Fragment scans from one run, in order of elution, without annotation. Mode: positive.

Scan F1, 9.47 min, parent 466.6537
185.8794(68)
214.2527(74)
242.2802(85)
256.2624(85)
297.7393(70)
326.8723(94)
352.9762(100)
400.3566(91)
426.1344(70)
432.2948(68)
439.8883(75)
456.0724(83)
464.2055(89)
464.2840(87)

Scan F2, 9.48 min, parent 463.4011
158.9566(74)
169.0038(62)
187.2224(100)
214.2513(67)
225.0540(62)
226.9510(93)
230.9200(85)
292.0385(74)
367.1951(66)
371.8244(66)
398.8924(86)
420.8712(64)
421.9703(81)
458.1788(81)

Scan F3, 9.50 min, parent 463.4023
94.0327(81)
144.9314(67)
158.9585(61)
165.0687(58)
239.1559(66)
240.8580(64)
242.2857(59)
255.1365(66)
324.8289(66)
346.7823(61)
347.1568(100)
355.0743(72)
409.2399(59)
451.5328(77)

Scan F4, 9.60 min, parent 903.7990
226.9500(99)
362.9235(65)
537.2260(70)
538.2524(29)
555.2374(33)
565.2295(34)
581.2142(47)
610.2713(26)
625.2643(31)
631.2550(100)
702.8638(65)
770.8684(40)
858.7896(27)
902.1139(27)

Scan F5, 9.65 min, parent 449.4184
158.9633(15)
337.1795(50)
338.8370(15)
377.2082(14)
381.2986(36)
382.3077(14)
391.2186(15)
392.2319(95)
393.2366(100)
394.2433(57)
395.2374(23)
442.1920(21)
447.2824(23)
447.3255(13)

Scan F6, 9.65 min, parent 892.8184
408.2030(21)
465.2735(88)
466.2778(41)
532.2418(26)
560.2350(22)
591.2587(41)
592.2628(49)
593.2629(29)
609.2658(33)
610.2719(52)
611.2780(25)
888.5684(100)
889.5728(91)
890.5756(21)

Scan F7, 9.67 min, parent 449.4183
158.9603(16)
226.9477(19)
228.9738(13)
243.9434(10)
315.3040(10)
330.2317(10)
332.8409(12)
337.1758(28)
377.2100(14)
381.2914(14)
392.2297(42)
393.1581(15)
393.2363(100)
447.2863(13)

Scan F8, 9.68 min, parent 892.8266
465.2733(29)
532.2393(30)
549.2575(16)
550.2497(18)
560.2341(25)
591.2564(35)
592.2628(83)
593.2667(54)
609.2682(30)
610.2710(32)
611.2718(20)
888.5710(100)
889.5720(92)
890.5809(38)

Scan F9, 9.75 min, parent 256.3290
107.9636(75)
113.0199(96)
128.1453(92)
138.9675(89)
141.1297(89)
147.0762(87)
189.1637(100)
203.0699(87)
217.0410(85)
237.1741(85)
238.1806(77)
238.2442(79)
241.1447(77)
254.1385(79)

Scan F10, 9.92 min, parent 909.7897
226.9514(50)
494.5634(39)
495.5663(21)
537.2208(83)
538.2249(25)
555.2356(79)
556.2371(19)
581.2147(44)
582.2130(18)
587.2626(29)
588.2642(24)
613.2363(29)
631.2488(100)
632.2505(56)

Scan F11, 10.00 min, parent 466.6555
111.0775(41)
128.9509(49)
161.0906(59)
242.2852(100)
246.8588(50)
270.3078(40)
271.2592(42)
288.9143(56)
306.1710(52)
332.8230(50)
408.2523(56)
416.0913(44)
464.2484(40)

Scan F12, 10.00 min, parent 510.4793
63.9951(8)
101.8667(8)
169.1203(8)
185.1258(9)
207.1058(8)
220.0775(8)
257.1106(7)
363.7744(7)
463.0527(7)
471.7877(9)
500.3774(7)
501.3395(7)
508.3605(8)
508.5771(100)

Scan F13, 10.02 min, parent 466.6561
127.1512(73)
158.9633(68)
175.1440(72)
182.8874(68)
242.2805(100)
249.1497(73)
264.9280(76)
270.3156(65)
289.0594(68)
322.0891(66)
332.8118(77)
336.7728(66)
435.1002(76)
460.0887(66)

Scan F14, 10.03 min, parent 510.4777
211.0540(7)
218.8654(6)
243.8531(7)
256.2907(6)
306.8930(7)
308.8978(6)
442.3079(12)
453.7900(8)
453.9872(8)
482.0883(7)
500.3322(8)
507.3102(6)
507.5523(7)
508.5786(100)

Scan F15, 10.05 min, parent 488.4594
190.0761(53)
220.9315(47)
226.9473(43)
342.1194(50)
342.2041(59)
350.8962(56)
351.2041(93)
352.9011(44)
402.2940(47)
435.2458(50)
447.2756(47)
477.3371(100)
485.3381(44)
486.3414(65)

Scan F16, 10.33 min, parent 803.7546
226.9490(8)
301.1376(16)
302.1396(5)
413.2639(100)
414.2667(26)
415.2686(8)
430.9125(3)
431.2712(2)

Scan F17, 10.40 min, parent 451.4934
181.9409(13)
216.9171(11)
226.9475(10)
266.8868(14)
301.1514(11)
342.2327(13)
362.2071(15)
362.9499(10)
384.7637(11)
385.1660(10)
412.7917(12)
413.2637(100)
414.2644(16)
435.3444(12)

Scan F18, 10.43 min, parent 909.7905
226.9498(57)
362.9245(26)
494.5618(47)
537.2253(100)
538.2316(53)
555.2341(47)
581.2115(54)
587.2585(33)
613.2374(45)
631.2512(93)
631.3094(22)
632.2578(33)
634.8785(22)
770.8563(43)

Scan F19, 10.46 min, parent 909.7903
226.9493(51)
430.9149(13)
511.2452(11)
537.2226(36)
538.2275(22)
555.2304(42)
556.2370(17)
581.2198(30)
587.2578(47)
588.2641(20)
613.2468(15)
614.2434(14)
631.2512(100)
632.2560(46)

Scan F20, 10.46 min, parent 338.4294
114.0908(32)
137.1316(31)
142.1196(51)
149.1300(39)
177.1648(32)
191.1735(32)
226.2047(34)
243.7817(32)
254.2427(31)
269.1030(32)
303.3016(58)
321.3194(100)
322.3114(51)
335.7401(32)

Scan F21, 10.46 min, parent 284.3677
139.1058(57)
161.8846(57)
180.8583(70)
184.1709(63)
193.8013(59)
195.1947(67)
215.8782(57)
222.9120(63)
237.2137(60)
243.8812(57)
266.2841(100)
267.2809(60)
281.8531(73)
282.2812(64)

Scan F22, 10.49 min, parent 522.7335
182.8930(76)
184.8854(76)
226.9538(54)
242.9156(52)
245.7249(49)
268.8192(66)
270.3130(52)
320.8643(100)
322.8698(49)
388.8501(49)
434.4325(60)
488.3450(57)
519.3325(56)
520.5837(72)

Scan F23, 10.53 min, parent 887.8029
515.2407(8)
531.2374(25)
532.2424(10)
549.2463(21)
550.2516(8)
559.2296(20)
560.2343(11)
591.2592(100)
592.2612(40)
608.2624(18)
609.2681(59)
610.2715(19)
869.5565(15)
870.5579(10)

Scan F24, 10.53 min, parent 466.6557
158.9582(36)
214.2610(43)
226.9565(37)
242.2808(100)
244.9638(41)
284.8180(38)
358.6519(41)
434.9921(37)
440.0502(44)
448.3432(39)
448.4359(50)
456.4073(53)
465.1527(50)
466.6606(36)

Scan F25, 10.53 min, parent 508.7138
226.9513(80)
256.2937(40)
274.2729(43)
306.8924(59)
308.8872(47)
357.9098(43)
371.1512(43)
398.8439(45)
413.2655(78)
441.2860(100)
442.9106(50)
465.1484(46)
465.7410(41)
474.7007(42)

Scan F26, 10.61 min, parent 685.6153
158.9614(45)
173.1558(32)
205.0428(28)
226.9496(100)
288.9343(30)
404.0123(27)
420.8926(28)
423.7707(29)
494.5466(29)
502.8910(34)
508.5799(28)
591.4335(28)
643.8282(29)
680.5238(28)

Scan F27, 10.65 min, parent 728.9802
57.9875(4)
253.8712(6)
320.8586(5)
372.1686(4)
397.4771(6)
456.8344(5)
498.9110(6)
575.5813(3)
594.8127(3)
685.4326(100)
686.4350(88)
686.5670(5)
687.4385(17)
688.4305(6)

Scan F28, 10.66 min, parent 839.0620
158.9632(21)
166.9833(9)
226.9473(100)
294.9344(12)
362.9201(12)
430.9086(27)
447.9211(10)
498.8968(11)
537.2397(11)
566.8833(60)
568.8729(10)
634.8695(11)
635.8798(12)
702.8564(13)

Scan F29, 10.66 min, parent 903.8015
226.9483(100)
537.2254(20)
538.2537(43)
555.2374(38)
565.2410(35)
566.2459(28)
581.2106(24)
587.2647(27)
607.2562(22)
613.2343(24)
625.2623(22)
626.2642(20)
631.2482(45)
634.8806(21)

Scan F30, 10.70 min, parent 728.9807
200.9479(2)
226.9490(4)
252.8737(2)
320.8777(2)
362.9467(3)
480.5512(2)
524.8046(2)
583.7476(2)
685.4318(100)
686.4359(43)
687.4392(11)
687.5095(2)
688.4484(2)

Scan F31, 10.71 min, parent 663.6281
226.9501(76)
252.8718(59)
294.9298(40)
362.9245(100)
430.9128(83)
495.2676(97)
496.2665(46)
498.9294(36)
524.8251(58)
525.8184(33)
551.3231(67)
607.3857(61)
609.3859(36)
661.4516(34)

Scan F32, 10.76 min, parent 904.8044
226.9491(70)
537.2231(56)
538.2621(39)
555.2333(71)
566.2462(30)
581.2188(62)
587.2603(31)
613.2406(55)
626.2714(43)
631.2490(100)
631.3140(25)
632.2574(26)
634.8757(22)
770.8553(23)

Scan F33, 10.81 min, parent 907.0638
226.9504(72)
537.2236(100)
538.2408(49)
555.2378(98)
565.2385(44)
581.2122(36)
582.2129(36)
587.2610(49)
613.2367(33)
625.2673(34)
631.2490(85)
632.2520(52)
634.8727(48)
903.5595(40)

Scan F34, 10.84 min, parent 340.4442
249.2635(60)
273.1510(46)
285.9419(40)
321.3249(44)
338.3398(100)

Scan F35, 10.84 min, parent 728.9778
158.9595(3)
219.9007(3)
252.8730(4)
320.8603(3)
366.9096(3)
452.8061(3)
546.4992(3)
592.8136(3)
685.4348(100)
685.5220(6)
686.4365(86)
687.4413(19)
688.4434(7)
704.4565(4)

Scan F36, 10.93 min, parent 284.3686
65.0712(58)
120.8882(58)
138.1430(62)
150.0895(70)
191.2252(58)
216.9262(90)
218.9130(62)
231.8800(59)
243.0277(72)
265.2517(61)
266.2900(100)
268.2553(55)
268.3075(64)
282.2803(71)

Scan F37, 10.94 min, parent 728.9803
158.9663(6)
182.0840(5)
226.9504(9)
252.8722(6)
313.1845(5)
320.8614(6)
388.8544(7)
528.9293(6)
543.2609(6)
660.7871(6)
684.4064(5)
685.4357(100)
686.4373(51)
687.4431(19)

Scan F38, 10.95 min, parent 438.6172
306.1504(67)
315.1515(60)
331.2411(95)
364.4166(70)
370.9771(58)
371.1521(100)
372.1627(53)
418.9426(62)
435.1553(97)
435.3491(63)

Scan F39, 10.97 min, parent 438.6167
185.8820(64)
253.8686(56)
304.2513(61)
315.1563(100)
321.8643(56)
339.0743(66)

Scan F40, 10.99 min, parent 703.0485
158.9641(27)
226.9491(73)
227.9552(11)
362.9235(22)
363.9245(8)
382.9751(7)
430.9129(100)
431.9162(8)
498.8958(19)
566.8829(15)
582.8737(7)
634.8779(14)
669.9606(8)
701.4052(10)

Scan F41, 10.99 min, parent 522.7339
158.9580(50)
184.8889(100)
186.8820(30)
194.0426(41)
216.9178(30)
226.9455(30)
320.8633(43)
388.8551(37)
441.2836(37)
453.1612(31)
480.5040(33)
506.4819(33)
519.3825(36)
520.5753(73)

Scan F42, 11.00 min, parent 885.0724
466.5323(7)
515.2441(7)
531.2374(23)
532.2411(9)
548.2404(8)
549.2471(17)
559.2324(22)
590.2532(6)
591.2601(100)
592.2626(32)
608.2625(14)
609.2694(44)
610.2713(17)
869.5524(7)

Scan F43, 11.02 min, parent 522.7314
184.8833(80)
250.8806(59)
270.3138(55)
283.2652(54)
287.3215(54)
320.8595(68)
383.9843(55)
388.8503(62)
400.9617(74)
441.3005(59)
441.3417(72)
442.3146(62)
520.3260(55)
520.5735(100)

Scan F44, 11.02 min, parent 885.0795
466.5322(9)
531.2362(26)
532.2399(9)
548.2395(7)
549.2473(15)
550.2488(7)
559.2313(19)
560.2333(7)
591.2579(100)
592.2613(28)
593.2628(9)
608.2621(16)
609.2694(43)
610.2690(15)

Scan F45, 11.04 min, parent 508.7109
155.1868(19)
226.9490(29)
241.2810(21)
254.3039(20)
283.3095(19)
306.8963(30)
318.8037(22)
323.8750(19)
347.1341(19)
374.8824(25)
439.1592(21)
441.2951(100)
442.2969(37)
477.2774(23)

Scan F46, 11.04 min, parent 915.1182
226.9507(18)
441.2883(6)
494.5634(100)
495.5671(65)
496.5737(21)
538.2228(10)
539.2320(11)
556.2386(6)
557.2338(8)
587.2411(6)
631.2519(7)
632.2531(8)
910.5568(24)
911.5579(23)

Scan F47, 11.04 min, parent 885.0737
466.5337(10)
531.2389(26)
532.2417(12)
548.2409(7)
549.2472(18)
559.2342(18)
560.2367(7)
591.2605(100)
592.2640(31)
593.2622(8)
608.2622(18)
609.2709(45)
610.2728(15)
869.5574(8)

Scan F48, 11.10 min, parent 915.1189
158.9628(8)
226.9475(14)
494.5637(100)
495.5667(59)
496.5650(12)
538.2233(11)
555.2347(7)
556.2437(7)
579.2614(9)
632.2486(16)
639.2655(9)
910.5527(16)
911.5580(16)
913.5634(9)

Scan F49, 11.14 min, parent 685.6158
158.9671(91)
184.8901(63)
231.1316(52)
243.1700(59)
263.1210(100)
263.1548(60)
268.1277(53)
352.8293(45)
420.8346(46)
493.1595(68)
622.9662(52)
641.7897(49)
682.3967(51)
685.6220(53)

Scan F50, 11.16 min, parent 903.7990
226.9490(90)
362.9257(33)
430.9059(28)
537.2262(81)
538.2529(55)
539.2501(23)
555.2369(47)
565.2421(27)
581.2145(36)
587.2656(23)
607.2492(23)
613.2401(30)
625.2662(100)
631.2498(87)

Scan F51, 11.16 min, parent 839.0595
56.0758(7)
158.9620(19)
226.9482(100)
362.9237(17)
430.9118(7)
498.8996(11)
566.8885(30)
634.8800(12)
702.6823(6)
702.8655(27)
703.8576(9)
715.8115(6)
770.8531(14)
837.5312(7)

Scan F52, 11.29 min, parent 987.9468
158.9605(21)
226.9506(12)
263.3261(8)
337.1349(8)
345.1274(13)
362.9211(7)
405.7306(8)
441.2951(100)
442.2972(28)
480.5487(17)
563.4333(8)
569.3787(59)
570.3820(22)
609.2870(8)

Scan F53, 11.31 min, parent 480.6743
163.9882(13)
236.7419(12)
243.2849(12)
282.2813(12)
301.0901(12)
310.3466(12)
362.9282(14)
384.0780(15)
402.2941(12)
441.2332(14)
441.2946(100)
441.3963(15)
442.2965(34)
447.7961(13)

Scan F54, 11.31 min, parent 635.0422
90.9773(8)
117.0048(12)
158.9611(20)
159.1111(8)
215.8462(9)
226.9491(79)
362.9230(51)
430.9119(42)
431.9101(11)
569.3768(100)
570.3793(37)
571.2221(8)
631.4371(14)
633.4126(25)

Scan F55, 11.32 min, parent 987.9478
158.9605(6)
226.9513(18)
362.9268(7)
438.4984(7)
441.2948(100)
442.2956(38)
443.3056(10)
457.2496(8)
480.5561(5)
569.3774(59)
570.3848(25)
689.3347(4)
787.8309(6)
985.6288(5)

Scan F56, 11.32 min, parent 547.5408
158.9730(8)
165.0119(8)
193.0119(49)
211.0174(15)
226.9469(19)
270.2438(9)
292.1743(7)
305.1353(100)
306.1356(34)
323.1444(20)
420.9077(11)
511.3128(9)
545.3632(13)
545.5682(11)

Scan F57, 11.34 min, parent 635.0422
158.9614(32)
225.0561(9)
226.9482(49)
362.9233(31)
363.9187(9)
430.9092(38)
431.9084(15)
457.2516(10)
458.2581(9)
498.9075(10)
566.8972(8)
569.3765(100)
570.3779(30)
633.4012(12)

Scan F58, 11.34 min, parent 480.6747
88.1218(16)
106.9461(12)
228.2683(14)
276.7700(13)
278.8899(13)
320.3655(13)
356.3670(13)
439.3441(13)
441.2932(100)
442.2948(26)
443.3177(12)
450.1142(19)
478.3233(12)
478.5236(16)

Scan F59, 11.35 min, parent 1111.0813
226.9503(17)
294.9388(4)
362.9283(9)
430.9082(19)
457.2515(5)
498.8956(6)
566.8868(9)
569.3769(100)
570.3810(25)
571.3892(5)
631.2459(4)
838.8245(10)
909.5424(4)
1068.4990(3)

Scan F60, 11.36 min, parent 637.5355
158.9612(2)
226.9496(24)
294.9344(4)
362.9234(26)
363.9268(3)
430.9125(23)
431.9157(5)
432.9157(3)
498.8954(4)
566.8875(2)
569.3798(100)
570.3820(31)
571.3877(13)

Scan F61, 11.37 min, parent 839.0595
129.1043(5)
158.9630(9)
226.9496(100)
294.9381(16)
362.9252(13)
430.9089(13)
430.9580(6)
498.8975(13)
566.8918(17)
569.3741(5)
634.8749(5)
702.8620(15)
770.8562(8)
770.8922(6)

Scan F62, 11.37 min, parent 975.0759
226.9490(100)
362.9241(43)
430.9112(97)
466.5323(24)
566.8879(21)
593.2051(37)
631.2498(53)
634.8597(15)
702.8608(18)
770.8573(16)
838.8439(16)
871.5197(16)
909.5460(24)
910.5511(36)

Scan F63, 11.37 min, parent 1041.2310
158.9622(10)
226.9480(46)
294.9309(9)
362.9246(13)
430.9120(13)
492.5458(6)
494.5612(100)
495.5650(27)
496.5691(10)
498.8989(8)
569.3721(12)
593.2297(6)
702.8584(7)
838.8455(8)

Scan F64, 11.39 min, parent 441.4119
178.9767(5)
199.0964(5)
203.9703(5)
208.7679(6)
226.9500(8)
235.2473(5)
315.1586(8)
325.7439(5)
352.8374(5)
356.3614(5)
371.1622(7)
399.2509(5)
438.5023(100)
439.5049(46)

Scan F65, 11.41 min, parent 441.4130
199.2506(12)
214.2469(11)
226.9527(11)
262.9905(10)
268.2910(9)
289.1445(12)
305.1515(8)
315.1620(9)
317.2147(8)
335.6859(10)
353.7170(9)
416.7737(11)
438.5015(100)
439.5112(48)

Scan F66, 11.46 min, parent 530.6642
158.9598(15)
170.8559(9)
186.0256(10)
226.9503(100)
227.9530(31)
326.8716(8)
362.9197(13)
363.9240(10)
381.3596(10)
420.8214(9)
430.9131(19)
451.8055(9)
465.2128(16)
528.5461(17)

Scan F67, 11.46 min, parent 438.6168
189.0236(69)
215.2541(100)
216.9203(74)
301.1760(70)
301.2036(87)
316.1584(81)
330.1579(91)
338.0778(89)
340.1376(69)
346.8066(69)
371.1714(76)
386.0145(76)
433.5030(94)
435.8434(72)

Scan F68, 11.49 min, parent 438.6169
158.9604(72)
186.2240(83)
189.0129(83)
237.7842(87)
265.2544(83)
277.0755(100)
281.0920(77)
352.8861(96)
371.1624(72)
437.0788(68)

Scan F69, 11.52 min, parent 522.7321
158.9600(28)
257.2628(30)
270.3137(100)
282.3157(28)
320.1731(27)
328.8567(29)
343.0688(28)
368.3769(30)
388.8540(32)
461.6900(28)
466.5652(35)
519.8252(46)
520.5775(35)
520.8195(31)

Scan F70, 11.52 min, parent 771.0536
158.9621(17)
194.9912(9)
226.9482(100)
263.1250(8)
362.9236(31)
430.9051(19)
498.8842(18)
499.0440(8)
566.8835(22)
610.4682(8)
634.8759(10)
635.8831(9)
728.5195(9)
768.6721(10)

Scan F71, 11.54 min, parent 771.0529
158.9633(40)
226.9476(100)
227.9495(16)
294.9384(9)
362.9220(17)
362.9756(8)
430.9093(29)
494.5637(9)
498.8979(54)
566.8849(10)
634.8704(8)
635.8607(12)
702.8575(24)
703.8767(8)

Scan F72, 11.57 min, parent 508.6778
226.9479(62)
231.8010(34)
254.2813(34)
256.2626(48)
258.2736(37)
262.8678(42)
319.7934(34)
414.9715(41)
439.1577(34)
441.2957(100)
442.2867(48)
464.5272(41)
469.3181(39)
471.3469(36)

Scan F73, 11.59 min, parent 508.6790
226.9479(55)
230.9199(36)
242.2832(36)
256.2614(91)
256.2977(39)
268.2875(34)
284.2915(100)
296.3294(34)
341.3506(34)
371.2066(37)
389.7704(34)
440.2931(34)
441.3038(34)
451.7851(34)

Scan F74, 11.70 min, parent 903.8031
226.9522(100)
362.9257(25)
430.9186(19)
537.2342(89)
539.2646(20)
555.2386(66)
565.2463(21)
581.2211(58)
587.2633(39)
606.2776(22)
613.2405(51)
625.2653(36)
631.2551(97)
770.8503(22)

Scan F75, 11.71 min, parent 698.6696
66.9813(12)
74.0676(11)
155.0409(11)
158.9622(27)
226.9494(100)
294.9331(10)
362.9248(34)
430.9182(59)
430.9857(9)
498.9093(13)
531.8370(9)
566.8890(33)
634.8813(28)
656.7637(9)

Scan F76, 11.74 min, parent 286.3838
113.1311(36)
129.0886(31)
141.0728(38)
174.0789(36)
176.0962(26)
196.0771(26)
216.9241(26)
217.0700(29)
221.9295(29)
259.2017(38)
265.8836(33)
284.2938(97)
284.3291(100)

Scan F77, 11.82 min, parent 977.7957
226.9505(100)
362.9242(35)
430.9133(23)
593.2106(33)
594.2093(20)
631.2509(42)
632.2456(23)
702.8633(31)
838.8377(27)
871.5122(30)
909.5486(34)
910.5555(36)
931.5365(39)
932.5292(22)

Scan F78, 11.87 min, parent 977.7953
226.9511(100)
430.9116(59)
566.8856(27)
593.2101(36)
631.2490(30)
634.8737(28)
702.8600(28)
770.8527(43)
838.8445(36)
871.5108(28)
909.5506(63)
910.5531(39)
931.5314(43)
932.5407(47)

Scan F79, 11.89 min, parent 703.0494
90.9752(4)
158.9626(12)
226.9493(40)
294.9375(6)
362.9228(25)
364.9218(4)
430.9132(100)
431.9167(7)
498.9002(19)
499.9045(4)
566.8865(17)
569.3779(6)
634.8684(5)
699.4882(6)

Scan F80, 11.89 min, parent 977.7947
226.9503(100)
362.9227(54)
430.9109(26)
537.2291(25)
593.2075(29)
631.2515(40)
702.8627(30)
838.8648(20)
871.5128(31)
909.5545(30)
910.5529(24)
931.5241(23)
932.5358(22)
933.5245(26)

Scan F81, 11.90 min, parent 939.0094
158.9648(11)
218.9211(10)
226.9494(100)
362.9203(41)
430.9121(24)
498.8962(15)
522.5952(22)
523.5934(14)
621.2525(10)
634.8696(43)
663.3607(12)
703.8735(14)
770.8572(21)
783.7859(10)

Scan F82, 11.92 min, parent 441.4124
158.9604(5)
244.9325(5)
305.2480(5)
315.3661(5)
318.1610(6)
329.1315(9)
343.2905(6)
371.1570(6)
372.1712(8)
437.2447(5)
438.2357(6)
438.5021(100)
439.0402(6)
439.5040(63)

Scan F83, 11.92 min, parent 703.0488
158.9601(34)
159.9669(6)
171.0849(6)
226.9494(100)
227.9487(7)
294.9381(7)
362.9258(22)
363.9261(6)
420.8784(6)
430.9098(76)
498.9092(22)
566.8839(20)
569.3789(16)
596.1711(6)

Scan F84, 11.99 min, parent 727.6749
184.9063(9)
226.9773(60)
320.8992(27)
352.9422(12)
362.9619(22)
430.9628(10)
495.5538(9)
592.8854(10)
659.4565(9)
660.8759(14)
685.5143(100)
686.5182(27)
687.5237(17)
725.5847(11)

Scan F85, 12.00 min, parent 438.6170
226.9952(65)
232.9414(68)
242.3021(100)
370.0312(74)
371.2075(54)
388.2022(91)
413.3344(82)

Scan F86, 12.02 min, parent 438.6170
240.8120(75)
242.3031(85)
315.1750(85)
329.2441(100)
357.1932(90)
371.2053(75)
397.2207(81)
407.2845(94)
423.2363(73)

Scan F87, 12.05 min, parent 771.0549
158.9831(20)
226.9783(100)
227.9834(11)
362.9695(31)
430.9646(44)
434.9474(7)
498.9624(30)
499.0202(7)
566.9587(22)
567.0198(8)
634.9532(13)
702.9509(13)
727.5695(13)
728.5681(8)

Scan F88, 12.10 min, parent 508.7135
184.8753(35)
216.9220(35)
226.9492(66)
227.9517(34)
228.2283(33)
289.7787(34)
371.1529(61)
441.3036(100)
442.1293(36)
467.5182(35)
505.3344(34)
506.0212(45)
506.2496(38)
506.5513(55)

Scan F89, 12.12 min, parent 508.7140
227.9584(43)
232.8556(44)
256.2612(100)
270.3245(36)
352.3839(43)
373.1594(36)
422.9297(45)
428.4157(35)
440.9806(36)
451.7799(36)
492.4993(35)
498.5869(35)
505.8169(35)
506.5389(43)

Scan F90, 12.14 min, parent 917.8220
175.1996(11)
227.0031(16)
431.0227(19)
495.6859(18)
551.3948(100)
552.4055(41)
553.4010(29)
563.3690(11)
579.4030(12)
639.4334(20)
640.4318(15)
652.0204(12)
831.7632(12)
917.8089(84)

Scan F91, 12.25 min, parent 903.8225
227.0526(75)
363.0880(27)
431.1129(26)
511.4834(23)
537.4700(72)
555.4859(48)
581.4813(50)
587.5298(34)
613.5241(57)
624.5784(26)
625.5853(55)
626.5817(19)
631.5400(100)
635.1646(26)

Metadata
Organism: Cyanobacteria
Mass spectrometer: maXis
Preparation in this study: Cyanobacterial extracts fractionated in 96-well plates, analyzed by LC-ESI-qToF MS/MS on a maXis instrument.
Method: LC-ESI-qToF MS/MS, maXis
Project: Cyanobacteria
Repository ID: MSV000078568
